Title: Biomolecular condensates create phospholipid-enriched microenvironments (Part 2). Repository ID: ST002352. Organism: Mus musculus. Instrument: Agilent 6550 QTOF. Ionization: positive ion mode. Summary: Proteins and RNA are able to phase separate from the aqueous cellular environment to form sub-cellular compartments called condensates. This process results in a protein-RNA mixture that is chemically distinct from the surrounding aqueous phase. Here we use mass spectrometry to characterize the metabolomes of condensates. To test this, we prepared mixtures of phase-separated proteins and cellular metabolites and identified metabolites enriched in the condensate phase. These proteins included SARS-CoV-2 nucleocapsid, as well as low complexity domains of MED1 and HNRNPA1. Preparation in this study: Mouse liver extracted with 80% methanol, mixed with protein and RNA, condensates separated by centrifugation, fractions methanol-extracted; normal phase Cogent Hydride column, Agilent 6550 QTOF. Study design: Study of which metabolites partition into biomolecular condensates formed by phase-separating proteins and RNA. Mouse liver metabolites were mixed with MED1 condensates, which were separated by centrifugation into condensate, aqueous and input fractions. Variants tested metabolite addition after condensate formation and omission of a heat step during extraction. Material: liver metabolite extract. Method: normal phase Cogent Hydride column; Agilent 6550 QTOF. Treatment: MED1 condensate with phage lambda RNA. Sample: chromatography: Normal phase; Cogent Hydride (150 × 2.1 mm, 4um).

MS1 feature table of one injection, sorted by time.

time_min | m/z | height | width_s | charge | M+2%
0.91 | 395.3 | 2.3e4 | 26 | - | -
0.91 | 425.4 | 2.1e4 | 41 | - | -
0.91 | 151.1 | 1.6e4 | 25 | - | -
0.91 | 675.2 | 1.5e4 | 7 | - | -
0.91 | 441.4 | 1.4e4 | 9 | - | -
0.91 | 349.2 | 1.4e4 | 7 | - | -
0.91 | 365.3 | 1.3e4 | 42 | - | -
0.91 | 350.3 | 1.2e4 | 42 | - | -
0.91 | 373.3 | 1.1e4 | 20 | - | -
0.91 | 330.2 | 1.1e4 | 37 | - | -
0.91 | 375.3 | 1.1e4 | 22 | - | -
0.91 | 469.4 | 9.7e3 | 19 | - | -
0.91 | 502.3 | 9.4e3 | 4 | - | -
0.91 | 261.1 | 8.4e3 | 33 | - | -
0.91 | 537.5 | 8.2e3 | 16 | - | -
0.93 | 381.3 | 3.0e4 | 43 | - | -
0.93 | 397.3 | 2.6e4 | 43 | - | -
0.93 | 137.1 | 2.3e4 | 6 | - | -
0.93 | 241.1 | 2.0e4 | 42 | - | -
0.93 | 411.3 | 2.0e4 | 42 | - | -
0.93 | 348.2 | 1.5e4 | 23 | - | -
0.93 | 380.3 | 1.4e4 | 39 | - | -
0.93 | 423.4 | 1.3e4 | 43 | - | -
0.93 | 481.4 | 1.3e4 | 9 | - | -
0.93 | 695.4 | 1.1e4 | 8 | - | -
0.93 | 272.1 | 9.8e3 | 30 | - | -
0.93 | 352.2 | 9.6e3 | 28 | - | -
0.93 | 393.4 | 9.0e3 | 7 | - | -
0.94 | 281.2 | 2.5e4 | 37 | - | -
0.94 | 439.4 | 2.1e4 | 41 | - | -
0.94 | 139.1 | 1.9e4 | 41 | - | -
0.94 | 409.4 | 1.9e4 | 43 | - | -
0.94 | 279.2 | 1.8e4 | 17 | - | -
0.94 | 426.4 | 1.7e4 | 29 | - | -
0.94 | 510.4 | 1.7e4 | 7 | - | -
0.94 | 207.1 | 1.4e4 | 24 | - | -
0.94 | 331.3 | 1.3e4 | 16 | - | -
0.94 | 351.3 | 1.3e4 | 42 | - | -
0.94 | 340.3 | 1.3e4 | 42 | - | -
0.94 | 101.1 | 1.1e4 | 42 | - | -
0.94 | 479.5 | 1.0e4 | 9 | - | -
0.94 | 553.3 | 9.9e3 | 4 | - | -
0.94 | 161.1 | 9.8e3 | 22 | - | -
0.94 | 364.3 | 9.5e3 | 7 | - | -
0.94 | 249.2 | 9.0e3 | 18 | - | -
0.94 | 483.4 | 8.5e3 | 7 | - | -
0.96 | 356.3 | 3.5e4 | 42 | - | -
0.96 | 223.2 | 3.5e4 | 31 | - | -
0.96 | 237.2 | 3.1e4 | 42 | - | -
0.96 | 468.4 | 2.9e4 | 9 | 1 | -
0.96 | 399.3 | 2.4e4 | 16 | - | -
0.96 | 427.4 | 2.0e4 | 9 | - | -
0.96 | 193.1 | 1.9e4 | 41 | - | -
0.96 | 302.2 | 1.7e4 | 29 | - | -
0.96 | 309.2 | 1.7e4 | 40 | - | -
0.96 | 903.4 | 1.6e4 | 9 | 1 | -
0.96 | 323.3 | 1.5e4 | 16 | - | -
0.96 | 267.2 | 1.5e4 | 44 | - | -
0.96 | 356.3 | 1.2e4 | 13 | - | -
0.96 | 135.1 | 1.1e4 | 13 | - | -
0.96 | 509.5 | 1.1e4 | 32 | - | -
0.96 | 418.3 | 1.1e4 | 33 | - | -
0.96 | 510.5 | 9.9e3 | 28 | - | -
0.96 | 523.5 | 9.8e3 | 30 | - | -
0.96 | 451.4 | 9.3e3 | 17 | - | -
0.96 | 254.2 | 8.5e3 | 24 | - | -
0.98 | 383.3 | 3.2e4 | 43 | - | -
0.98 | 566.4 | 2.8e4 | 5 | 1 | -
0.98 | 526.4 | 2.7e4 | 36 | - | -
0.98 | 540.4 | 2.6e4 | 7 | - | -
0.98 | 384.3 | 2.6e4 | 43 | - | -
0.98 | 512.4 | 2.5e4 | 8 | - | -
0.98 | 434.2 | 2.4e4 | 7 | - | -
0.98 | 295.2 | 2.4e4 | 37 | - | -
0.98 | 413.4 | 2.2e4 | 28 | - | -
0.98 | 518.3 | 1.9e4 | 5 | - | -
0.98 | 343.2 | 1.9e4 | 29 | - | -
0.98 | 582.3 | 1.9e4 | 5 | - | -
0.98 | 453.4 | 1.7e4 | 41 | - | -
0.98 | 467.4 | 1.4e4 | 24 | - | -
0.98 | 431.3 | 1.3e4 | 9 | - | -
0.98 | 309.2 | 1.2e4 | 43 | - | -
0.98 | 455.4 | 1.1e4 | 41 | - | -
0.98 | 163.1 | 1.1e4 | 32 | - | -
0.98 | 365.3 | 1.1e4 | 30 | - | -
0.98 | 226.2 | 9.5e3 | 16 | - | -
0.98 | 149.1 | 9.4e3 | 22 | - | -
0.98 | 379.3 | 9.1e3 | 24 | - | -
0.99 | 286.2 | 3.7e4 | 19 | - | -
0.99 | 302.2 | 3.2e4 | 30 | - | -
0.99 | 272.2 | 3.2e4 | 36 | - | -
0.99 | 416.2 | 3.0e4 | 42 | 1 | -
0.99 | 109.1 | 2.9e4 | 42 | - | -
0.99 | 496.4 | 2.3e4 | 20 | - | -
0.99 | 570.5 | 2.3e4 | 39 | - | -
0.99 | 556.4 | 2.0e4 | 14 | - | -
0.99 | 584.5 | 2.0e4 | 5 | - | -
0.99 | 412.4 | 1.9e4 | 42 | - | -
0.99 | 284.3 | 1.9e4 | 34 | - | -
0.99 | 377.2 | 1.9e4 | 11 | - | -
0.99 | 279.2 | 1.7e4 | 6 | - | -
0.99 | 309.3 | 1.7e4 | 41 | - | -
0.99 | 361.2 | 1.6e4 | 31 | - | -
0.99 | 614.5 | 1.5e4 | 42 | - | -
0.99 | 456.4 | 1.4e4 | 43 | - | -
0.99 | 495.5 | 1.3e4 | 40 | - | -
0.99 | 290.2 | 1.3e4 | 39 | - | -
0.99 | 390.3 | 1.3e4 | 40 | - | -
0.99 | 524.5 | 1.2e4 | 30 | - | -
0.99 | 208.1 | 1.1e4 | 35 | - | -
0.99 | 656.3 | 9.8e3 | 7 | - | -
0.99 | 157.1 | 8.9e3 | 16 | - | -
1.01 | 436.4 | 3.4e4 | 3 | - | -
1.01 | 414.4 | 2.4e4 | 20 | - | -
1.01 | 498.3 | 2.2e4 | 11 | - | -
1.01 | 265.2 | 1.9e4 | 8 | - | -
1.01 | 155.1 | 1.8e4 | 15 | - | -
1.01 | 600.5 | 1.3e4 | 5 | - | -
1.01 | 153.1 | 1.2e4 | 38 | - | -
1.01 | 401.3 | 1.1e4 | 24 | - | -
1.01 | 247.2 | 1.0e4 | 37 | - | -
1.01 | 105.1 | 8.8e3 | 10 | - | -
1.03 | 466.4 | 2.1e4 | 9 | - | -
1.04 | 259.2 | 2.5e4 | 42 | - | -
1.04 | 107.1 | 1.2e4 | 41 | - | -
1.04 | 451.1 | 1.1e4 | 12 | - | -
1.04 | 110.1 | 1.1e4 | 13 | - | -
1.04 | 143.1 | 8.2e3 | 7 | - | -
1.06 | 95.1 | 3.1e4 | 42 | - | -
1.06 | 199.1 | 2.3e4 | 42 | - | -
1.06 | 430.4 | 2.3e4 | 43 | - | -
1.06 | 901.2 | 1.9e4 | 8 | - | -
1.06 | 610.1 | 1.5e4 | 8 | - | -
1.06 | 186.1 | 1.4e4 | 21 | - | -
1.06 | 930.2 | 1.1e4 | 4 | - | -
1.06 | 650.1 | 1.1e4 | 9 | - | -
1.06 | 662.1 | 9.4e3 | 7 | - | -
1.06 | 102.1 | 8.1e3 | 7 | - | -
1.08 | 379.2 | 1.9e4 | 13 | - | -
1.08 | 515.3 | 1.7e4 | 5 | - | -
1.08 | 201.2 | 1.1e4 | 25 | - | -
1.08 | 345.2 | 9.6e3 | 39 | - | -
1.08 | 244.2 | 8.5e3 | 5 | - | -
1.09 | 302.2 | 3.4e4 | 14 | - | -
1.09 | 274.2 | 3.0e4 | 41 | - | -
1.09 | 329.2 | 2.5e4 | 42 | - | -
1.09 | 121.1 | 1.8e4 | 43 | - | -
1.09 | 334.2 | 1.4e4 | 27 | - | -
1.09 | 460.3 | 1.2e4 | 21 | - | -
1.09 | 127.1 | 1.1e4 | 16 | - | -
1.09 | 114.1 | 1.1e4 | 14 | - | -
1.09 | 168.1 | 1.0e4 | 14 | - | -
1.11 | 867.5 | 3.2e4 | 6 | 1 | -
1.11 | 230.2 | 3.0e4 | 40 | - | -
1.11 | 531.3 | 2.8e4 | 7 | - | -
1.11 | 213.1 | 2.3e4 | 41 | - | -
1.11 | 155.1 | 1.9e4 | 14 | - | -
1.11 | 905.5 | 1.6e4 | 5 | - | -
1.11 | 458.4 | 1.6e4 | 43 | - | -
1.11 | 258.2 | 1.5e4 | 42 | - | -
1.11 | 253.1 | 1.5e4 | 43 | - | -
1.11 | 173.1 | 1.0e4 | 36 | - | -
1.13 | 370.3 | 3.4e4 | 42 | - | -
1.13 | 400.3 | 3.0e4 | 43 | - | -
1.13 | 312.3 | 1.9e4 | 42 | - | -
1.13 | 395.4 | 1.9e4 | 18 | - | -
1.13 | 427.4 | 1.8e4 | 11 | - | -
1.13 | 831.5 | 1.8e4 | 5 | - | -
1.13 | 356.3 | 1.7e4 | 43 | - | -
1.13 | 333.2 | 9.9e3 | 24 | - | -
1.13 | 400.4 | 9.8e3 | 22 | - | -
1.13 | 368.4 | 8.9e3 | 10 | - | -
1.14 | 167.1 | 3.4e4 | 16 | - | -
1.14 | 301.2 | 3.3e4 | 41 | - | -
1.14 | 288.2 | 3.0e4 | 43 | - | -
1.14 | 414.4 | 2.6e4 | 14 | - | -
1.14 | 137.1 | 2.3e4 | 18 | - | -
1.14 | 265.2 | 2.1e4 | 8 | - | -
1.14 | 323.3 | 1.6e4 | 27 | - | -
1.14 | 311.2 | 1.6e4 | 42 | - | -
1.14 | 359.3 | 1.3e4 | 40 | - | -
1.14 | 235.2 | 1.1e4 | 25 | - | -
1.14 | 482.5 | 1.1e4 | 19 | - | -
1.14 | 319.2 | 9.3e3 | 36 | - | -
1.16 | 385.3 | 3.2e4 | 12 | - | -
1.16 | 232.2 | 2.8e4 | 41 | - | -
1.16 | 398.4 | 2.4e4 | 43 | - | -
1.16 | 361.3 | 2.3e4 | 13 | - | -
1.16 | 244.2 | 1.6e4 | 42 | - | -
1.16 | 136.1 | 1.6e4 | 12 | - | -
1.16 | 209.1 | 1.4e4 | 45 | - | -
1.16 | 348.2 | 1.4e4 | 14 | - | -
1.16 | 320.2 | 1.4e4 | 40 | - | -
1.16 | 344.3 | 1.3e4 | 16 | - | -
1.16 | 481.5 | 1.3e4 | 15 | - | -
1.16 | 383.0 | 1.2e4 | 13 | - | -
1.16 | 836.5 | 1.2e4 | 4 | - | -
1.16 | 177.1 | 1.0e4 | 41 | - | -
1.16 | 254.2 | 9.4e3 | 6 | - | -
1.16 | 393.4 | 9.0e3 | 10 | - | -
